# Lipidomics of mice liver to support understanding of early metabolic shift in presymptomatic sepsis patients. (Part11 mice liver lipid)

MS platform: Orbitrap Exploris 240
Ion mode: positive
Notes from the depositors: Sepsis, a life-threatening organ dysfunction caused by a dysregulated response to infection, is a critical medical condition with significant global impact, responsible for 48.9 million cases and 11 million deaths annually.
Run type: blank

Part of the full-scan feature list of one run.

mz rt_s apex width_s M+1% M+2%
830.608 843 5.7e4 5 - -
626.660 843 5.4e4 14 - -
272.876 843 5.4e4 14 - -
1101.816 843 5.1e4 7 - -
753.562 844 8.3e4 19 - -
714.587 844 5.9e4 15 - -
697.654 844 5.7e4 34 - -
937.570 844 5.1e4 26 - -
675.758 844 5.1e4 5 - -
744.261 844 5.0e4 10 - -
876.532 844 5.2e4 22 - -
1013.748 844 5.0e4 12 99 -
628.464 844 4.8e4 15 - -
835.617 844 4.6e4 7 - -
612.184 845 8.1e4 37 - -
800.587 845 7.0e4 8 - -
1056.279 845 5.6e4 5 85 -
1399.994 845 5.3e4 12 - -
563.466 845 5.2e4 10 - -
476.839 845 5.0e4 40 - -
611.628 846 8.8e4 50 - -
550.629 846 6.9e4 41 - -
688.520 846 6.2e4 52 - -
796.702 846 5.6e4 7 - -
629.555 846 4.9e4 5 - -
748.543 846 1.3e5 5 - -
777.235 846 6.0e4 25 - -
741.643 846 5.5e4 7 - -
403.353 846 5.0e4 3 - -
811.603 847 7.5e4 22 - -
691.505 847 7.0e4 5 - -
551.345 847 6.3e4 13 - -
363.311 847 5.6e4 60 - -
914.346 847 4.9e4 5 - -
491.811 847 4.6e4 6 - -
687.444 848 1.5e5 50 - -
742.619 848 7.4e4 14 - -
743.545 848 6.7e4 6 - -
972.723 848 6.4e4 16 - -
785.577 848 6.2e4 3 - -
267.003 848 5.5e4 63 - -
675.508 848 5.3e4 8 - -
703.413 848 7.9e4 41 - -
821.605 848 7.3e4 7 - -
837.291 848 7.3e4 29 - -
775.066 848 6.0e4 7 - -
736.628 848 5.6e4 11 - -
402.902 848 5.6e4 86 - -
1398.990 848 5.5e4 24 - -
745.595 848 5.3e4 9 - -
953.582 848 4.6e4 7 - -
485.388 848 4.6e4 49 - -
888.303 849 9.0e4 3 81 -
430.914 849 5.3e4 7 - -
520.395 849 5.0e4 5 - -
927.726 849 4.8e4 6 - -
740.555 850 1.4e5 17 - -
721.506 850 1.4e5 15 - -
740.639 850 1.0e5 10 - -
707.496 850 9.4e4 11 - -
735.537 850 8.6e4 6 - -
734.529 850 8.5e4 25 - -
726.624 850 7.0e4 44 - -
820.601 850 6.6e4 28 - -
499.816 850 5.0e4 10 - -
609.881 850 4.9e4 12 - -
226.180 850 4.8e4 4 - -
749.548 850 7.7e4 11 - -
815.596 850 6.0e4 6 - -
1043.272 850 6.0e4 23 - -
624.639 850 5.6e4 48 - -
832.607 850 5.4e4 11 - -
909.554 850 5.1e4 4 - -
427.267 850 5.0e4 13 - -
232.928 850 4.8e4 18 - -
855.970 850 4.7e4 24 - -
436.399 850 4.6e4 5 - -
748.049 851 8.0e4 3 - -
661.496 851 7.2e4 30 - -
573.360 851 6.5e4 36 - -
801.588 851 5.7e4 6 - -
1024.620 851 5.2e4 44 - -
508.545 851 5.2e4 4 - -
673.494 851 4.9e4 11 - -
1351.426 852 1.1e5 3 98 69
784.573 852 5.8e4 11 - -
699.596 852 5.4e4 28 - -
294.867 852 5.1e4 45 - -
653.407 852 4.9e4 13 - -
755.221 852 4.9e4 6 - -
701.861 852 7.0e4 16 - -
817.276 852 5.9e4 44 - -
607.460 852 5.6e4 16 - -
550.510 853 6.0e4 41 - -
955.705 853 5.9e4 20 - -
806.593 853 5.3e4 6 - -
241.204 853 4.6e4 10 - -
981.598 854 4.9e4 5 - -
914.346 854 4.8e4 3 - -
635.501 854 1.3e5 6 37 -
579.535 854 5.9e4 4 - -
894.999 854 5.2e4 19 - -
614.572 855 8.8e4 8 - -
769.564 855 5.5e4 5 - -
301.148 855 5.4e4 5 - -
469.296 855 4.9e4 20 - -
864.633 856 5.6e4 5 - -
1006.864 856 7.3e4 13 - -
226.180 856 4.7e4 7 - -
761.221 857 6.3e4 20 - -
792.577 857 5.3e4 9 - -
1115.356 858 8.1e4 3 110 -
779.582 858 6.4e4 13 - -
956.761 858 5.9e4 14 - -
1114.355 858 5.8e4 3 - -
413.266 858 5.6e4 40 - -
875.986 858 5.3e4 7 - -
979.836 858 5.1e4 9 - -
776.573 858 4.9e4 16 - -
1042.769 858 4.6e4 8 - -
786.577 858 8.0e4 15 - -
477.301 858 6.0e4 40 - -
1007.867 858 5.7e4 9 - -
559.554 859 5.6e4 4 - -
721.208 860 5.9e4 8 - -
753.427 860 6.1e4 3 - -
754.655 860 5.4e4 20 - -
784.665 861 9.9e4 13 56 -
788.578 861 5.5e4 14 - -
425.365 861 4.6e4 37 - -
825.605 862 5.1e4 9 - -
741.548 862 5.2e4 6 - -
557.445 862 5.1e4 30 - -
777.575 863 7.0e4 20 - -
593.453 863 5.4e4 17 - -
909.555 863 4.9e4 26 - -
663.166 863 4.8e4 11 - -
661.538 864 1.2e5 15 40 -
677.512 864 6.8e4 20 - -
894.662 864 6.2e4 11 - -
801.587 864 5.6e4 3 - -
713.649 864 5.5e4 13 - -
698.630 864 5.3e4 17 - -
895.334 864 4.7e4 24 - -
832.607 864 6.5e4 14 - -
255.157 864 5.4e4 26 - -
719.534 866 5.6e4 5 - -
1425.445 866 6.5e4 3 118 105
869.649 866 4.8e4 7 - -
801.589 868 6.9e4 6 - -
933.694 868 8.4e4 21 - -
776.574 868 5.3e4 5 - -
898.667 868 4.9e4 18 - -
840.625 869 5.3e4 28 - -
728.535 870 5.7e4 9 - -
301.148 870 4.6e4 12 - -
837.290 870 6.2e4 17 - -
691.506 870 4.8e4 12 - -
914.347 870 4.6e4 14 - -
591.554 872 7.6e4 57 - -
1206.315 872 5.7e4 3 - -
835.620 872 5.2e4 13 - -
1071.793 872 4.7e4 13 - -
793.915 872 4.7e4 7 - -
962.322 872 9.0e4 3 89 75
735.538 872 5.1e4 7 - -
830.608 873 6.2e4 5 - -
797.929 873 6.1e4 34 - -
914.679 873 5.1e4 15 - -
1101.315 873 5.0e4 14 - -
778.585 874 8.1e4 25 - -
604.456 874 5.5e4 17 - -
743.544 874 5.2e4 5 - -
796.703 874 5.7e4 5 - -
607.467 874 5.1e4 9 - -
1188.375 875 7.0e4 5 92 -
779.579 876 6.4e4 8 - -
447.283 876 4.5e4 5 - -
674.504 876 4.9e4 21 - -
579.362 876 4.5e4 9 - -
956.210 877 8.4e4 53 - -
801.586 877 5.6e4 5 - -
772.569 877 5.3e4 17 - -
241.204 877 5.1e4 11 - -
859.629 877 4.9e4 5 - -
768.671 878 6.0e4 11 - -
927.685 878 5.3e4 17 - -
628.464 878 4.7e4 24 - -
803.588 878 6.4e4 43 - -
277.910 878 5.2e4 46 - -
721.207 879 6.0e4 28 - -
691.506 879 6.0e4 11 - -
529.414 879 4.8e4 31 - -
1442.401 880 1.6e5 4 - -
565.603 880 6.1e4 5 - -
789.079 880 5.3e4 8 - -
937.571 880 5.1e4 31 - -
638.692 881 6.0e4 4 - -
955.705 881 5.4e4 27 - -
777.235 881 4.9e4 16 - -
765.061 881 4.6e4 7 - -
1072.296 882 4.6e4 17 - -
835.619 883 6.0e4 5 - -
798.925 883 5.4e4 22 - -
663.167 883 5.2e4 5 - -
1062.781 883 4.6e4 16 - -
1035.681 883 5.2e4 37 - -
780.571 883 5.1e4 3 - -
808.593 883 5.0e4 12 - -
776.233 884 4.8e4 7 - -
757.556 884 4.7e4 13 - -
830.608 885 5.6e4 10 - -
624.138 885 5.5e4 32 - -
837.620 885 5.3e4 9 - -
792.570 885 4.6e4 4 - -
846.292 885 1.4e5 5 81 61
663.531 885 1.3e5 5 34 -
642.603 885 1.0e5 8 46 -
607.566 885 5.4e4 5 - -
587.868 885 4.9e4 15 - -
790.588 886 7.8e4 30 - -
585.443 886 4.6e4 16 - -
760.551 887 6.6e4 11 - -
779.579 887 5.3e4 3 - -
746.046 887 4.7e4 6 - -
550.843 887 4.7e4 19 - -
812.696 887 6.2e4 9 - -
321.264 888 5.9e4 90 - -
210.110 888 4.8e4 29 - -
820.601 889 5.4e4 6 - -
876.531 889 5.0e4 26 - -
908.791 889 1.7e5 12 - -
913.747 889 1.4e5 14 60 -
832.607 889 6.4e4 13 - -
578.437 889 5.2e4 36 - -
907.259 889 4.9e4 5 - -
786.415 890 1.8e5 4 34 -
587.585 890 1.3e5 4 44 -
964.852 890 7.3e4 5 83 -
876.639 890 6.3e4 7 - -
767.562 890 5.4e4 12 - -
218.920 890 4.9e4 42 - -
1042.768 891 5.1e4 5 - -
605.512 891 4.8e4 5 - -
420.885 891 4.6e4 19 - -
865.528 891 4.5e4 26 - -
981.597 891 4.6e4 9 - -
529.332 892 4.8e4 5 - -
689.569 893 1.6e5 12 61 -
685.617 893 1.6e5 7 - -
1037.340 893 1.3e5 3 88 -
740.676 893 1.2e5 16 - -
955.706 893 8.1e4 4 - -
726.532 893 6.7e4 7 - -
698.629 893 6.0e4 9 - -
447.346 893 5.7e4 48 - -
713.649 893 5.3e4 5 - -
557.446 893 4.9e4 15 - -
232.897 893 4.8e4 25 - -
798.593 893 1.2e5 22 - -
836.621 893 1.1e5 11 - -
878.816 893 8.5e4 5 - -
700.519 893 7.9e4 5 - -
674.505 893 6.0e4 7 - -
427.267 893 4.9e4 9 - -
745.545 894 1.3e5 10 - -
521.328 894 1.1e5 20 75 -
782.580 894 9.3e4 9 - -
731.036 894 9.1e4 9 - -
980.595 894 8.3e4 75 - -
554.427 894 7.7e4 6 - -
510.400 894 6.7e4 49 - -
300.202 894 6.2e4 10 - -
500.321 894 5.2e4 13 - -
720.874 895 1.7e5 9 - -
803.589 895 1.1e5 10 - -
761.466 895 1.0e5 23 - -
227.175 895 9.9e4 100 - -
643.151 895 9.5e4 5 - -
741.547 895 8.8e4 26 - -
695.022 895 8.5e4 22 - -
227.449 895 8.5e4 5 - -
743.545 895 7.8e4 8 - -
565.855 895 7.0e4 34 - -
847.618 895 6.6e4 35 - -
294.878 895 6.5e4 28 - -
299.062 895 6.4e4 42 - -
595.372 895 6.1e4 6 - -
730.870 895 5.3e4 4 - -
810.599 895 1.9e5 5 81 -
662.832 895 1.7e5 6 - -
1420.165 895 1.6e5 3 90 67
658.510 895 1.5e5 19 - -
898.168 895 1.5e5 6 - -
759.899 895 1.4e5 6 - -
733.548 895 1.3e5 7 - -
661.496 895 1.2e5 5 - -
789.573 895 1.2e5 23 - -
743.634 895 1.2e5 11 - -
716.521 895 1.1e5 7 - -
741.678 895 1.1e5 9 - -
909.794 895 1.0e5 12 - -
573.359 895 9.3e4 16 - -
469.296 895 9.3e4 13 - -
549.416 895 9.2e4 13 - -
551.345 895 8.0e4 14 - -
597.223 895 7.9e4 6 - -
818.276 895 7.7e4 7 - -
837.621 895 7.3e4 7 - -
497.424 895 6.9e4 34 - -
623.804 895 6.8e4 7 112 -
301.142 895 6.7e4 51 - -
362.866 895 5.8e4 74 - -
739.887 896 1.9e5 5 - -
777.235 896 1.2e5 5 - -
784.573 896 1.2e5 10 - -
760.552 896 1.1e5 9 - -
856.638 896 1.1e5 9 - -
604.789 896 1.1e5 7 - -
617.466 896 9.5e4 28 - -
663.166 896 9.2e4 8 - -
926.686 896 9.0e4 18 - -
985.230 896 8.8e4 20 - -
612.375 896 8.5e4 91 - -
762.557 896 8.3e4 6 - -
578.436 896 7.9e4 5 - -
327.008 896 7.6e4 10 - -
702.215 896 7.5e4 56 - -
628.464 896 7.4e4 13 - -
879.821 896 7.4e4 7 - -
722.624 896 7.2e4 8 - -
615.487 896 7.1e4 55 - -
380.337 896 6.9e4 167 - -
387.214 896 6.3e4 37 - -
413.266 896 6.3e4 7 - -
459.362 896 6.0e4 34 - -
227.453 896 5.9e4 6 - -
328.176 896 5.0e4 7 - -
203.086 897 2.0e5 9 - -
394.353 897 1.5e5 51 - -
778.581 897 1.1e5 6 159 -
609.380 897 1.1e5 7 - -
540.410 897 9.0e4 34 - -
439.382 897 8.3e4 12 - -
600.556 897 7.5e4 27 - -
631.392 897 6.9e4 20 - -
755.550 897 1.5e5 7 - -
818.594 897 1.4e5 9 - -
535.335 897 1.0e5 10 - -
701.861 897 9.4e4 21 - -
226.159 897 8.6e4 15 - -
482.856 897 8.3e4 14 - -
420.885 897 6.5e4 11 - -
543.340 898 1.2e5 28 96 -
801.587 898 1.0e5 6 - -
760.058 898 8.1e4 12 - -
797.585 898 7.3e4 5 - -
557.445 898 7.1e4 7 - -
453.344 899 7.0e4 28 - -
855.971 899 6.6e4 5 - -
629.195 899 5.8e4 5 - -
559.424 899 5.8e4 5 - -
964.853 899 5.8e4 7 - -
726.660 899 5.4e4 5 - -
304.896 899 1.2e5 210 - -
876.531 899 6.4e4 55 - -
700.520 899 6.4e4 22 - -
391.342 899 5.8e4 5 - -
638.691 899 5.1e4 12 - -
496.384 899 4.7e4 10 - -
294.867 900 5.8e4 6 - -
772.566 900 1.0e5 4 - -
1014.249 900 9.4e4 9 - -
305.912 900 8.8e4 224 - -
717.440 900 6.4e4 12 - -
848.288 900 5.3e4 5 - -
621.486 901 1.0e5 10 - -
688.520 901 7.6e4 12 - -
757.555 901 7.6e4 7 - -
933.693 901 7.5e4 9 - -
878.816 901 6.9e4 4 - -
659.481 901 6.9e4 7 - -
672.525 901 5.5e4 6 - -
701.193 902 1.2e5 16 - -
585.444 902 6.4e4 5 - -
605.513 902 5.6e4 8 - -
535.837 902 4.7e4 7 - -
623.803 903 7.4e4 7 - -
796.704 903 7.0e4 5 - -
608.385 903 6.3e4 57 - -
950.800 903 5.7e4 7 - -
408.851 903 5.4e4 9 - -
936.824 903 5.4e4 6 - -
241.204 903 5.0e4 7 - -
309.227 903 6.3e4 6 - -
357.147 903 5.8e4 8 - -
252.951 903 5.8e4 7 - -
636.981 903 5.7e4 6 - -
993.743 903 5.7e4 7 - -
744.261 903 5.1e4 3 - -
